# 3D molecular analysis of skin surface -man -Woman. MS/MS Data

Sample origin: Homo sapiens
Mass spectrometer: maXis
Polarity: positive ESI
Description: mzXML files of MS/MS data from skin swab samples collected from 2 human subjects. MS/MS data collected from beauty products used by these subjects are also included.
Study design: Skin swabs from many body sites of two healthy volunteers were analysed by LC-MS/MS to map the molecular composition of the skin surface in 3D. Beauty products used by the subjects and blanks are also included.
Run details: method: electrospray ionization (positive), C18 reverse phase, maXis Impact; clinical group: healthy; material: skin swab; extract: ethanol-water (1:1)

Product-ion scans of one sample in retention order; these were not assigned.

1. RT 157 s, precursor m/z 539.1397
peak_mz = 130.0667 136.0410 162.0997 179.8866 181.0468 183.1574 195.0151 199.0765 238.9655 267.1561 277.0692 279.0734 281.1416 297.1485 305.0695 306.9807 312.1237 350.0956 437.9197 443.9452 445.1409 447.2090 454.9261 459.2741 475.3317 476.0001 477.1861 480.4955 483.1949 498.4794 507.5078 521.2546 536.2767 537.2726
Relative intensity = 67 74 66 69 57 67 72 84 84 78 64 66 64 59 86 66 55 76 59 83 60 55 100 81 53 67 41 69 86 78 69 57 33 53

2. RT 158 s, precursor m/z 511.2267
peak_mz = 137.0573 145.0204 145.0540 150.9875 151.0510 163.0436 163.0766 167.0649 168.0695 207.0385 207.1101 218.9973 229.0818 231.0709 233.1537 234.9925 237.0101 243.0247 251.1319 257.1337 267.1240 281.0484 281.1451 282.1403 288.1618 297.1143 316.1233 317.1537 324.0660 363.1349 381.0596 383.0824 396.2251 433.1318 435.2133 456.1531
Relative intensity = 60 65 52 65 52 61 66 69 86 56 94 81 52 65 76 58 58 65 82 58 69 52 100 100 65 71 56 60 77 65 58 69 55 63 65 61

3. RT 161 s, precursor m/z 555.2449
peak_mz = 181.0581 190.1117 213.0782 219.1010 237.1364 237.9491 245.0522 247.9421 263.0812 276.3154 283.1548 299.0838 301.0003 309.1309 362.1431 367.1475 372.0674 387.0115 421.1367 424.4181 432.1396 445.1592 446.9538 448.9796 470.2924 484.7375 504.1484 513.5524 517.2026 524.0451 526.5033 543.2689 549.1193 553.3148
Relative intensity = 81 70 61 59 100 61 55 49 35 65 52 48 42 74 65 48 45 71 42 39 46 45 64 51 22 52 54 28 55 32 54 62 28 51

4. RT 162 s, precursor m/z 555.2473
peak_mz = 121.0671 141.1578 163.0772 181.0181 181.0878 193.0866 209.0772 211.0094 219.1012 229.1436 234.7677 255.0298 268.1602 307.0447 307.0865 309.1384 323.1508 325.3653 331.1083 343.1211 349.1519 380.1720 408.8866 413.8347 421.3249 448.2551 457.0442 458.1808 465.9959 494.8848 499.2771 527.4905 532.8284 537.3487 539.1769 552.8099
Relative intensity = 69 63 74 69 100 68 63 63 85 94 97 84 66 61 79 82 76 71 63 69 65 81 63 73 84 63 66 84 71 68 66 87 79 68 69 90

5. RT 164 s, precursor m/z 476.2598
peak_mz = 123.0434 147.0481 153.0046 162.0902 167.0064 168.1140 177.1145 211.0702 249.1313 257.1156 262.9879 272.1538 277.0903 284.1505 290.1594 297.1464 305.0987 324.9886 361.1293 368.8658 371.2276 391.0428 395.1697 409.2408 415.2609 444.0939 455.1319 457.1336 458.7390 459.2814 460.2762 461.2528 462.8954 474.2412 474.3018
Relative intensity = 40 31 31 21 9 26 28 24 26 19 13 18 33 19 26 28 25 14 11 4 17 24 32 22 30 26 21 23 6 100 26 17 15 20 11

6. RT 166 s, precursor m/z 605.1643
peak_mz = 110.0705 120.0816 129.1001 132.1017 153.0587 181.0476 217.1086 222.0862 229.1218 239.1449 245.1022 250.1027 262.1044 263.1201 267.1249 315.2194 323.1508 353.1905 354.7217 363.6901 406.1990 419.0936 423.2018 429.1502 438.1631 441.0169 485.8689 506.1794 509.1565 511.5706 517.0899 542.1335 587.1546 587.3427 597.5626 602.7446
Relative intensity = 81 58 75 74 68 65 58 100 89 74 74 58 63 60 70 82 60 84 65 77 60 63 89 65 77 74 67 97 68 86 72 70 74 74 79 79

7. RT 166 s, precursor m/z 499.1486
peak_mz = 148.1383 151.0418 153.0194 153.0587 154.0673 169.0492 181.0502 208.1000 217.0910 221.1175 224.0686 241.1400 244.1187 245.0430 267.1542 285.1172 295.0746 299.0738 313.0855 313.1172 313.7654 314.0969 315.0604 321.1689 329.0873 343.1100 347.1136 350.1901 369.9825 384.1398 386.0377 411.2197 426.9188 441.2865 496.2979 497.1095
Relative intensity = 83 74 74 91 85 72 85 49 81 89 75 85 87 91 75 66 57 100 45 85 59 75 70 64 42 43 70 51 83 92 79 62 60 98 53 64

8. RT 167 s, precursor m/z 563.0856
peak_mz = 93.9662 168.0855 181.0490 183.0559 207.0479 239.1664 241.9565 248.0990 257.1346 267.1542 286.0117 291.1533 305.1596 306.1631 318.0947 340.2079 353.0035 353.1007 370.6718 379.0902 390.1735 437.2222 439.0925 472.1114 477.0881 501.4938 503.1172 513.1651 526.6179 543.2985 544.2993 558.1141 560.3259 560.6368 561.2070 561.3339
Relative intensity = 39 100 54 47 47 89 53 19 54 57 64 43 51 35 46 35 51 51 35 56 28 27 59 42 49 56 27 61 59 91 42 37 38 70 42 46

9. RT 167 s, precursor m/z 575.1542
peak_mz = 121.1130 146.8985 163.0340 177.1118 181.0460 181.1091 187.9996 195.0937 210.9978 241.0751 273.0802 287.0559 315.8662 326.0943 329.0764 330.7065 342.9957 378.0912 414.2193 417.1526 420.1371 425.0952 436.1411 437.0558 438.4214 445.1134 490.5207 508.2903 515.1912 519.0148 533.0627 546.1674 557.1226 564.1289 572.1876 573.1210
Relative intensity = 42 63 60 100 76 17 55 54 28 41 31 40 7 41 48 54 52 36 46 43 35 57 39 45 16 55 53 36 57 43 35 19 53 65 55 41

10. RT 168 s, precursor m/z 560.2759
peak_mz = 133.0917 166.0562 181.0527 216.0515 256.0955 313.1913 321.1615 332.2282 343.1212 353.0971 353.6732 385.1976 401.1934 404.0923 408.9631 410.0101 419.6683 456.2448 499.2728 500.4785 504.9714 521.2933 522.7846 531.0248 532.5024 538.2626 543.3015 544.2974 544.5039 545.2983 545.5957 546.2001 546.3117 547.2470 547.9502 558.4293
Relative intensity = 32 43 30 31 45 29 21 29 44 48 13 38 30 52 54 33 23 34 25 42 25 28 45 41 30 22 100 65 13 27 11 20 32 16 11 26

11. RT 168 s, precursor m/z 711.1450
peak_mz = 102.0310 223.0570 234.0640 243.0629 251.0320 310.1525 349.9594 357.1395 366.0811 379.0748 413.7012 413.9603 439.1844 480.1182 519.0921 520.0900 549.1573 550.1510 572.1402 578.0337 597.1202 606.9390 619.0342 623.2050 624.5470 630.2441 647.1414 648.6711 651.8985 672.2201 674.1821 685.1127 697.9648 704.9850 707.0366 709.2183
Relative intensity = 32 27 91 66 55 86 63 54 64 70 63 59 75 66 50 70 39 66 34 57 66 98 66 50 96 34 27 100 48 54 55 29 36 95 96 70

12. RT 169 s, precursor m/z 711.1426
peak_mz = 89.9159 100.0907 135.0039 152.0512 164.0826 183.0991 196.0957 205.0628 267.1316 301.0457 323.0437 343.0918 365.0844 365.9670 368.1822 381.2516 413.2805 427.9888 432.1072 472.4706 479.0725 489.1074 505.1306 541.2401 543.1862 561.1321 570.1098 581.4118 589.0322 601.0949 609.2603 613.1419 648.9705 649.1733 660.7131 705.2971
Relative intensity = 57 62 70 52 54 62 76 100 59 49 75 75 52 68 75 67 59 81 60 81 76 71 51 51 56 54 59 89 60 65 56 71 51 71 60 62

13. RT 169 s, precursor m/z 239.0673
peak_mz = 109.9663 121.0671 122.1138 125.0269 131.0041 152.9702 163.0722 164.9836 167.0682 173.1357 174.9918 175.0840 175.9671 177.0061 181.0718 198.8838 219.0188 219.0975 220.1043 223.1317 237.0448 237.1031
Relative intensity = 10 62 75 43 69 92 61 93 77 77 62 49 66 49 59 51 75 100 67 74 67 72

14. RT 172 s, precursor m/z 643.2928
peak_mz = 171.0918 179.0399 223.0781 232.0714 238.9883 240.9797 271.0964 275.1034 302.1137 306.1671 309.1303 331.1450 339.1778 340.1020 356.1478 386.0695 390.0955 397.2140 451.0026 463.5384 486.1197 493.1473 498.0849 504.6143 505.1419 505.1777 531.1447 554.4775 586.0903 587.1121 587.3290 601.1246 609.1920 611.2025 623.3349 641.2291
Relative intensity = 65 77 88 81 69 63 100 58 88 62 73 96 85 81 90 79 92 65 85 90 56 77 87 81 69 79 79 67 54 77 56 77 58 73 60 69

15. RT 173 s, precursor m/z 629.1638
peak_mz = 99.0266 121.0650 205.0458 214.1285 234.0642 255.0174 259.0980 269.0052 269.0966 277.0918 315.0997 317.1199 325.0930 327.1485 341.1818 370.0022 373.0822 385.2176 401.1301 447.0558 461.1551 477.8671 499.1355 507.8290 513.1343 524.8757 525.9339 573.0456 578.4076 582.6316 584.2610 585.1849 598.5805 619.6292 625.2740 626.8026
Relative intensity = 51 89 68 92 91 55 85 60 77 62 91 70 51 100 92 66 87 75 68 57 72 47 59 83 85 66 53 49 60 87 83 98 47 53 77 74

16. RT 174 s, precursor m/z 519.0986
peak_mz = 95.0283 177.0883 181.0517 207.0912 217.0827 227.0366 248.9150 252.8676 255.9749 263.1239 267.9424 292.1088 302.8164 321.1370 367.2324 406.2921 406.4044 421.0684 428.4793 439.1100 439.2852 445.2066 455.0817 480.4853 498.4913 503.3325 504.3017 504.7621 505.3077 514.1674 517.1814 517.3036
Relative intensity = 67 55 76 66 48 90 97 10 69 67 100 31 28 57 64 55 22 53 62 86 53 48 57 78 78 95 52 72 76 57 36 66

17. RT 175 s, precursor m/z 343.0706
peak_mz = 81.9496 99.0485 101.0707 109.0336 127.0399 135.0018 138.0312 139.0430 139.9902 140.0465 142.0294 153.0566 155.0726 181.0505 182.0540 199.0622 201.0649 213.1631 215.1637 224.1227 248.0838 250.9947 266.0825 268.1640 271.0589 277.0577 281.0333 283.0753 302.1070 303.1109 309.1656 322.8046 325.0881 326.1130 327.1992 341.1942
Relative intensity = 6 5 9 6 5 8 6 7 5 6 7 5 7 100 10 22 7 6 6 7 5 7 5 7 7 7 8 6 5 6 7 6 12 8 6 8

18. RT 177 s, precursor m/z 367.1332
peak_mz = 98.9217 109.1021 117.0722 139.0758 174.9947 189.0464 193.0814 208.9941 236.1422 244.9314 249.1380 255.1256 269.0183 285.1279 291.0860 291.9489 302.0031 302.8891 305.2382 307.0592 309.0500 309.1689 311.1104 312.3752 324.2362 333.7139 336.1065 346.1435 364.3780 365.1258 365.1675
Relative intensity = 97 82 83 77 100 80 67 70 63 83 98 67 65 15 58 62 65 73 58 88 67 42 98 35 52 65 83 92 55 72 70

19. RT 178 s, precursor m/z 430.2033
peak_mz = 99.0483 100.0569 121.0759 136.0534 143.9017 150.1043 159.0642 167.0785 182.0800 189.1201 193.2361 195.1189 198.1184 216.1257 217.1235 241.0908 245.1835 249.0907 253.2947 267.0992 268.9137 315.0713 321.0404 349.2043 353.1422 371.0975 371.1361 379.1952 383.1151 385.1901 403.2410 407.2374 411.0627 422.4779 425.8139 427.2811
Relative intensity = 100 82 52 45 48 58 44 55 51 49 58 42 55 51 66 57 49 56 39 47 51 53 39 48 53 36 45 55 77 39 53 65 56 57 40 62

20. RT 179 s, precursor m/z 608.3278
peak_mz = 134.0899 189.0161 267.1707 293.1433 297.1397 305.0537 340.8471 352.1780 353.2095 371.2355 395.2213 397.2455 415.2652 507.5327 519.1060 535.1418 542.0784 547.3264 573.3359 574.2081 591.3600 592.3563 605.2257 605.3911 606.1160 606.2465
Relative intensity = 10 33 19 33 31 21 4 30 20 26 8 23 14 35 19 22 14 31 26 14 100 24 24 30 27 32

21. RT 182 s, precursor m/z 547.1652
peak_mz = 115.9637 139.0663 159.0043 160.1656 162.0904 184.1211 191.0653 204.9546 206.1014 208.8760 225.1125 233.1608 235.2652 265.0510 267.1544 270.0439 273.1134 285.1263 288.1834 307.1531 324.4043 325.1969 328.1606 350.9655 371.1436 413.1593 441.3058 452.9400 477.2103 484.1822 489.1824 500.2474 526.5186 543.0333 544.2072 545.1546
Relative intensity = 67 68 77 61 86 60 81 60 61 72 67 65 68 68 61 67 100 77 65 58 88 70 44 70 49 44 53 70 72 68 56 53 97 56 61 67

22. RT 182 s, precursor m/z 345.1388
peak_mz = 82.0324 103.0576 105.0724 119.0873 122.0398 135.0847 137.0601 138.0661 140.0513 145.0699 155.0570 155.0768 157.0606 163.0782 168.0702 169.0701 175.0840 177.0538 178.0959 182.0505 185.2027 205.0942 207.0824 211.1687 214.1022 223.0007 257.9844 263.0688 267.0309 285.1243 293.1843 295.1339 296.8997 312.1640 342.2815 343.1730
Relative intensity = 30 63 30 26 55 32 100 30 30 27 28 30 41 57 22 25 28 28 27 31 40 26 23 22 25 33 29 28 27 27 29 36 26 23 29 24

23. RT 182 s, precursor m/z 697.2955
peak_mz = 156.0796 170.0573 175.0156 192.2112 194.8438 238.9852 258.8961 267.1512 281.1364 299.0741 305.0225 307.0729 313.0929 321.1296 325.0067 325.1216 350.0750 364.4081 368.2243 386.1084 394.0948 399.1953 417.1612 434.0951 435.1696 454.2411 461.1634 478.2150 634.8139 635.1800 649.1583 653.3224 668.3566 694.0804 694.1485 694.4160
Relative intensity = 51 59 73 54 40 63 97 63 64 57 70 69 56 43 41 51 43 40 73 50 89 59 49 54 69 69 61 56 61 43 51 56 51 100 46 46

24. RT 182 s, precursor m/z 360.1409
peak_mz = 110.0018 135.0803 153.0983 158.9842 163.0799 177.0167 177.1120 181.0504 195.0828 213.2180 217.1235 224.0658 235.1004 248.0553 250.1596 255.0332 271.0062 282.0948 284.1507 286.1904 318.1660 319.0966 325.1790 327.0790 327.1661 328.0885 340.1826 345.1370 349.1860 349.6917 357.1736 357.2077 357.2376 357.6627 357.7166 358.2180
Relative intensity = 37 29 28 32 34 34 25 27 29 25 28 37 29 33 51 28 28 31 29 39 29 33 29 31 28 24 29 26 100 33 35 41 29 36 69 38

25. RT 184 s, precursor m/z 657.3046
peak_mz = 151.0371 161.0558 167.0656 205.0913 240.8715 249.0687 267.1551 285.1310 286.1332 305.8397 309.8584 316.1142 328.1497 344.9078 355.2319 358.9999 393.1893 394.1896 395.1621 469.1547 481.1481 482.2793 522.6758 524.6749 541.0042 547.1683 558.0301 569.0272 569.9912 600.9487 616.2256 617.9854 621.2894 653.8159 655.2209 655.3601
Relative intensity = 36 32 41 40 31 30 50 100 67 37 36 41 61 36 38 35 84 28 33 30 33 36 30 54 28 49 26 43 26 29 32 49 29 35 34 36

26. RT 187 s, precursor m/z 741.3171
peak_mz = 84.0086 163.1028 186.9862 199.0326 263.1012 293.0242 302.9859 309.9215 353.2246 382.1266 382.6986 391.1967 401.1659 408.2074 417.1654 436.1084 452.1824 465.0777 491.7386 495.1866 521.1576 526.7922 548.1697 551.1836 600.2028 603.1993 622.1877 630.2398 680.4026 681.2125 686.1347 719.2703 720.3915 737.0871 739.4283 739.6069
Relative intensity = 71 80 61 53 51 71 66 78 56 63 51 66 51 54 73 61 88 58 63 80 75 64 71 86 63 56 56 58 80 76 100 76 68 85 58 76

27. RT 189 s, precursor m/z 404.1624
peak_mz = 110.0790 111.0855 115.0783 137.0648 149.0578 196.0957 204.0410 209.0485 209.1521 213.0436 217.1205 227.0545 235.1217 261.1357 283.0547 293.0445 310.0790 313.3005 321.1726 328.0919 341.1006 345.1220 354.1113 360.0827 381.1117 388.4619 389.1053 392.8591 393.1510 393.2074 393.7091 401.1414 401.3570 401.6999 402.0749 402.1320
Relative intensity = 63 59 55 54 54 76 51 56 62 64 47 60 47 46 56 61 54 47 46 56 47 54 63 66 85 45 48 56 59 94 64 55 48 83 54 100

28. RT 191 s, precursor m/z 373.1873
peak_mz = 95.0864 102.0672 109.0678 119.0915 125.0001 133.0182 133.0894 135.1187 137.0997 138.1151 151.0198 153.1277 165.0577 166.0973 175.1507 177.0536 179.0637 193.1597 210.1172 211.0962 211.1706 212.1769 215.1107 221.1087 245.0742 253.0855 261.0584 275.0800 278.0484 289.1332 298.1694 299.0566 317.0982 339.0894 355.0667 371.1624
Relative intensity = 16 16 22 17 21 13 16 32 17 15 19 19 19 26 38 15 18 51 21 16 100 27 14 16 20 15 26 14 14 17 16 20 17 14 15 19

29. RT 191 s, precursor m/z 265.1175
peak_mz = 81.0745 107.0869 121.0758 145.0665 155.0049 157.0280 159.0794 160.0472 161.0633 164.8685 173.0728 175.0444 190.0664 191.0211 191.0981 205.0878 205.1339 207.1338 209.1272 209.8952 214.9473 217.0835 217.1058 225.8863 228.0688 229.1399 236.0990 237.0325 241.0041 249.1121 249.1533 263.1243
Relative intensity = 42 34 43 38 43 43 34 11 37 12 37 39 38 32 19 100 34 37 43 23 22 37 28 45 22 36 12 33 27 29 30 74

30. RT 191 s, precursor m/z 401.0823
peak_mz = 123.0456 129.0707 134.9692 182.0745 204.0864 210.1662 211.0951 230.1109 247.1002 259.0656 262.1399 273.0901 278.1015 281.1095 285.0736 291.1058 296.1490 305.0917 305.1577 307.1772 308.0638 325.0782 331.1084 340.1309 349.2301 350.1790 355.1904 357.1583 363.2501 364.9093 382.2239 383.1598 390.7202 393.7113 399.1790 399.2546
Relative intensity = 38 31 48 35 42 47 100 52 32 37 39 38 57 52 31 37 41 31 34 34 38 32 35 37 37 39 31 51 51 43 37 55 54 47 51 48

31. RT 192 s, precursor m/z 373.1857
peak_mz = 107.0910 109.1123 119.0894 123.0787 124.0808 133.0549 133.0893 134.1036 135.1169 155.9999 165.0628 177.1092 179.0823 184.9508 188.1006 188.1524 193.0949 193.1643 199.1503 211.1694 212.1731 221.0850 241.9968 255.0330 259.1104 265.1415 267.2681 311.0677 328.1386 333.0302 345.1329 370.1357 370.3692 371.1451
Relative intensity = 19 16 12 15 19 12 17 19 16 11 18 30 19 15 19 20 22 16 11 100 14 13 13 15 12 14 13 14 11 18 15 16 15 11

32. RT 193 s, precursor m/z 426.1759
peak_mz = 169.9146 183.2149 219.1425 263.9053 272.2852 274.1435 285.1141 289.1063 295.0509 296.1491 297.1670 309.1056 309.2160 314.9970 341.0896 349.1819 352.0211 357.1960 365.1870 372.2444 379.1098 385.2563 388.0815 394.2091 405.2173 407.2306 415.2200 415.7330 416.2294 416.7262 423.7098 424.1154 424.2233
Relative intensity = 37 38 44 33 29 37 41 42 31 39 43 31 54 31 46 39 40 28 28 29 32 38 30 33 51 42 100 51 56 38 29 39 32

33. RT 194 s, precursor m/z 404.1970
peak_mz = 132.9815 133.0909 153.0515 177.1093 183.1018 195.1272 197.0443 197.1337 224.9393 234.1219 239.1573 260.0403 271.0519 273.1133 284.0298 289.1096 304.9667 307.1599 317.1267 349.6878 353.2131 355.1118 356.2076 360.2186 367.1710 367.2014 375.1102 384.2454 389.3644 393.2023 393.7233 395.2285 401.1776 401.2174
Relative intensity = 23 23 23 33 31 24 27 19 30 20 23 30 19 30 27 20 26 25 20 28 22 22 27 22 23 20 22 24 19 28 27 100 25 30

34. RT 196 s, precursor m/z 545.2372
peak_mz = 91.0573 133.0872 181.1121 195.0773 220.1070 250.0527 250.1377 283.1755 291.1130 301.0044 323.1262 358.9247 365.0885 379.1217 393.1987 401.2297 459.2511 463.2685 473.2455 475.2346 481.2618 492.2903 498.2512 499.0510 501.0024 508.0039 515.3003 522.6714 526.4999 527.3724 531.1906 534.2855 534.7972 542.8136 543.1880 543.3337
Relative intensity = 56 58 41 33 40 56 40 37 47 32 48 40 38 38 33 32 44 35 34 46 48 37 37 62 44 37 38 44 45 39 38 100 40 43 33 78

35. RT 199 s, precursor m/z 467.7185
peak_mz = 121.0343 167.1042 198.1240 205.1283 225.0886 253.0983 271.0880 272.0357 283.0816 283.1117 333.1649 336.4127 347.0545 355.2244 385.1236 389.3763 398.8256 405.2694 424.1319 427.0384 439.0387 449.7861 450.2420 451.2413 452.2838 453.2491 457.2743 459.1826 459.2413 459.7652 460.2510 460.9625 465.1718 465.2356 465.2791 465.3092
Relative intensity = 33 27 38 34 27 27 30 32 59 38 31 27 36 27 27 34 32 33 30 39 30 30 35 32 33 30 64 34 100 48 92 48 31 30 27 39

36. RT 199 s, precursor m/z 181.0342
peak_mz = 113.9518 123.0077 132.9747 141.0373 153.0564 155.0743 156.1411 168.8114
Relative intensity = 20 20 16 5 18 19 100 18

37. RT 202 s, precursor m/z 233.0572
peak_mz = 130.9722 145.0523 145.0882 173.0128 184.0266 185.1946 199.1815 201.8244 202.0818 202.8293
Relative intensity = 68 53 74 81 100 67 49 16 88 49

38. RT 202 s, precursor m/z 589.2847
peak_mz = 137.0673 140.0772 141.0965 151.1007 182.0801 183.0588 206.1186 250.1471 259.1172 265.1645 287.1035 287.1507 289.0490 316.6841 317.1588 319.0861 326.0948 343.0478 349.1635 359.1320 390.1386 417.0678 420.2356 435.1241 461.2319 499.3000 518.2905 527.1256 535.1191 563.1801 567.0165 568.3275 578.8209 586.8296 587.2035 587.3290
Relative intensity = 43 44 55 38 39 45 48 62 52 43 48 57 44 43 41 40 36 61 43 39 48 43 42 56 57 43 44 36 43 46 41 52 78 100 39 40

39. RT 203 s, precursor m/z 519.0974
peak_mz = 119.0526 145.1074 217.0708 220.9669 251.1174 260.1592 273.0905 276.9416 319.1039 323.2263 336.1501 336.1902 384.1871 390.9920 393.1000 407.6688 409.1809 415.2735 434.8338 435.1946 439.1890 443.9266 457.1256 458.9697 462.9772 475.8595 489.1033 489.2397 492.9749 498.5026 503.2842 517.2354
Relative intensity = 64 84 54 54 62 61 43 54 66 49 51 44 79 46 69 52 77 52 26 48 44 21 46 75 33 44 61 62 38 100 69 97

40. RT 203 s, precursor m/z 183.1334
peak_mz = 97.9720 105.0602 115.1296 116.8375 119.1525 131.9510 135.9258 139.0030 141.9585 154.1243 156.1409 157.0706 157.1457 162.0600 163.0241 181.0987 181.1817
Relative intensity = 11 11 19 12 9 17 9 14 15 15 100 12 29 11 15 14 10
